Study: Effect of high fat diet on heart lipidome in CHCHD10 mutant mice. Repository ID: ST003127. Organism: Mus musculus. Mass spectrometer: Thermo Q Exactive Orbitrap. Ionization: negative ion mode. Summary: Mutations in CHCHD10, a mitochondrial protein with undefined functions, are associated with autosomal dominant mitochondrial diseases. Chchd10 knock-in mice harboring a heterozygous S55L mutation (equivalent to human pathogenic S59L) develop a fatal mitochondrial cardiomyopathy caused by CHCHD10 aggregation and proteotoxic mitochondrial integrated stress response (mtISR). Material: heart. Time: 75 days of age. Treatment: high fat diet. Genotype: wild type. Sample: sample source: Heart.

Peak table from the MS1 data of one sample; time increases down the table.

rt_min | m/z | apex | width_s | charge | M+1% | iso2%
22.02 | 627.5611 | 3.0e5 | 10 | 1 | 34 | -
22.02 | 891.7027 | 9.4e4 | 10 | - | - | -
22.02 | 705.5771 | 7.3e4 | 6 | - | - | -
22.04 | 1060.7697 | 9.1e4 | 17 | - | - | -
22.04 | 941.6992 | 9.1e4 | 16 | 1 | 66 | -
22.06 | 754.6577 | 1.3e5 | 11 | - | - | -
22.06 | 494.1063 | 8.1e4 | 36 | 1 | 27 | 43
22.08 | 744.6285 | 8.1e4 | 8 | - | - | -
22.08 | 1149.7972 | 6.0e4 | 13 | 1 | 84 | 32
22.10 | 983.7341 | 2.3e5 | 8 | 1 | 72 | -
22.10 | 1094.7269 | 1.9e5 | 10 | 1 | 56 | -
22.10 | 1077.7362 | 1.7e5 | 10 | 1 | 60 | 21
22.10 | 771.6475 | 1.5e5 | 11 | 1 | 45 | 16
22.10 | 1059.7652 | 1.2e5 | 15 | - | - | -
22.10 | 1123.7806 | 9.3e4 | 10 | 1 | 63 | 26
22.12 | 1028.7702 | 6.7e5 | 8 | 1 | 62 | -
22.12 | 634.8819 | 2.8e5 | 29 | 1 | 44 | 35
22.12 | 340.2033 | 1.3e5 | 77 | - | - | -
22.12 | 741.6369 | 1.1e5 | 7 | 1 | 42 | -
22.12 | 782.3894 | 1.1e5 | 7 | 1 | 44 | 106
22.12 | 797.3842 | 1.1e5 | 6 | 1 | 38 | -
22.12 | 848.6796 | 8.3e4 | 13 | - | - | -
22.12 | 424.1780 | 7.0e4 | 37 | 1 | 30 | -
22.12 | 808.4047 | 6.5e4 | 6 | - | - | -
22.12 | 986.7597 | 6.4e4 | 8 | 1 | 64 | -
22.14 | 1054.7857 | 3.4e5 | 9 | 1 | 64 | 32
22.14 | 602.8922 | 1.6e5 | 24 | 1 | 41 | -
22.14 | 1193.7993 | 1.0e5 | 11 | 1 | 67 | 38
22.14 | 724.6476 | 8.6e4 | 8 | 1 | 49 | -
22.14 | 600.8965 | 7.7e4 | 22 | - | - | -
22.16 | 771.4801 | 2.0e5 | 7 | 1 | 57 | 67
22.16 | 972.8072 | 9.6e4 | 8 | 1 | 64 | -
22.16 | 379.1564 | 8.1e4 | 83 | - | - | -
22.16 | 1103.7517 | 7.1e4 | 9 | 1 | 85 | -
22.16 | 570.9015 | 6.8e4 | 14 | - | - | -
22.18 | 1035.7646 | 7.8e5 | 11 | 1 | 76 | 27
22.18 | 632.8872 | 1.6e5 | 16 | - | - | -
22.18 | 806.5982 | 1.6e5 | 11 | 1 | 62 | -
22.18 | 807.4577 | 1.1e5 | 7 | 1 | 52 | 88
22.18 | 833.7003 | 1.1e5 | 7 | 1 | 46 | -
22.18 | 958.7904 | 1.1e5 | 11 | 1 | 68 | -
22.18 | 1120.7422 | 8.2e4 | 9 | 1 | 69 | -
22.18 | 1391.9013 | 7.7e4 | 13 | - | - | -
22.18 | 671.5938 | 7.5e4 | 8 | - | - | -
22.18 | 254.0647 | 7.3e4 | 40 | - | - | -
22.18 | 814.6326 | 7.3e4 | 6 | 1 | 47 | -
22.18 | 986.8209 | 6.8e4 | 8 | 1 | 64 | -
22.20 | 715.6206 | 3.5e5 | 9 | 1 | 49 | 11
22.20 | 646.6115 | 3.5e5 | 9 | 1 | 40 | 10
22.20 | 890.6862 | 2.6e5 | 9 | 1 | 57 | 25
22.20 | 688.6023 | 1.4e5 | 9 | 1 | 57 | -
22.20 | 633.8861 | 1.3e5 | 14 | - | - | -
22.20 | 654.6043 | 1.2e5 | 7 | 1 | 56 | -
22.20 | 396.1464 | 1.0e5 | 39 | - | - | -
22.20 | 601.8965 | 8.6e4 | 18 | - | - | -
22.22 | 698.6307 | 4.6e5 | 8 | 1 | 43 | 14
22.22 | 1493.9492 | 3.4e5 | 11 | 1 | 87 | -
22.22 | 784.6229 | 3.3e5 | 9 | 1 | 46 | -
22.22 | 1367.9022 | 2.8e5 | 11 | 1 | 85 | 48
22.22 | 760.6085 | 2.7e5 | 13 | 1 | 49 | 18
22.22 | 745.6322 | 1.6e5 | 13 | 1 | 41 | -
22.22 | 728.6425 | 1.1e5 | 9 | - | - | -
22.22 | 393.1721 | 8.2e4 | 67 | - | - | -
22.22 | 1304.1973 | 7.1e4 | 6 | 1 | 75 | -
22.22 | 377.2730 | 6.3e4 | 110 | - | - | -
22.24 | 780.5823 | 3.0e5 | 8 | 1 | 56 | -
22.24 | 745.4633 | 2.6e5 | 9 | 1 | 51 | 78
22.24 | 807.6835 | 2.5e5 | 8 | 1 | 43 | 17
22.24 | 916.7016 | 1.9e5 | 9 | 1 | 66 | 21
22.24 | 783.4386 | 1.8e5 | 9 | - | - | -
22.24 | 781.4408 | 1.6e5 | 8 | 1 | 45 | -
22.24 | 947.7934 | 1.2e5 | 11 | - | - | -
22.24 | 667.6673 | 1.2e5 | 7 | - | - | -
22.24 | 1085.7795 | 1.0e5 | 11 | 1 | 69 | -
22.24 | 755.4934 | 9.5e4 | 8 | 1 | 54 | -
22.24 | 834.6382 | 7.3e4 | 8 | - | - | -
22.24 | 1062.7831 | 6.7e4 | 22 | - | - | -
22.24 | 1389.8825 | 6.5e4 | 11 | 1 | 57 | -
22.24 | 299.2591 | 6.1e4 | 119 | - | - | -
22.26 | 932.7755 | 2.0e5 | 9 | 1 | 56 | 24
22.26 | 758.6075 | 2.0e5 | 9 | 1 | 60 | -
22.26 | 718.5765 | 1.0e5 | 8 | - | - | -
22.26 | 410.1622 | 9.8e4 | 39 | - | - | -
22.26 | 624.5934 | 8.8e4 | 7 | - | - | -
22.26 | 1417.9168 | 8.3e4 | 9 | - | - | -
22.26 | 918.7600 | 7.9e4 | 9 | 1 | 40 | -
22.26 | 666.1562 | 6.4e4 | 8 | - | - | -
22.26 | 1515.9292 | 6.2e4 | 12 | 1 | 94 | -
22.28 | 734.5920 | 7.0e5 | 9 | 1 | 49 | 15
22.28 | 1004.7695 | 4.3e5 | 8 | 1 | 70 | 25
22.28 | 1565.9613 | 3.4e5 | 109 | 1 | 65 | 28
22.28 | 765.5211 | 1.7e5 | 9 | - | - | -
22.28 | 1278.1809 | 8.2e4 | 7 | 1 | 120 | -
22.28 | 718.6365 | 7.1e4 | 9 | - | - | -
22.28 | 785.4364 | 6.1e4 | 7 | - | - | -
22.29 | 887.7231 | 2.6e5 | 11 | 1 | 66 | 22
22.29 | 1030.7846 | 2.5e5 | 14 | 1 | 63 | 24
22.29 | 650.6102 | 6.8e4 | 9 | 1 | 59 | -
22.29 | 784.4420 | 6.3e4 | 9 | - | - | -
22.31 | 1393.9175 | 3.9e5 | 9 | 1 | 75 | -
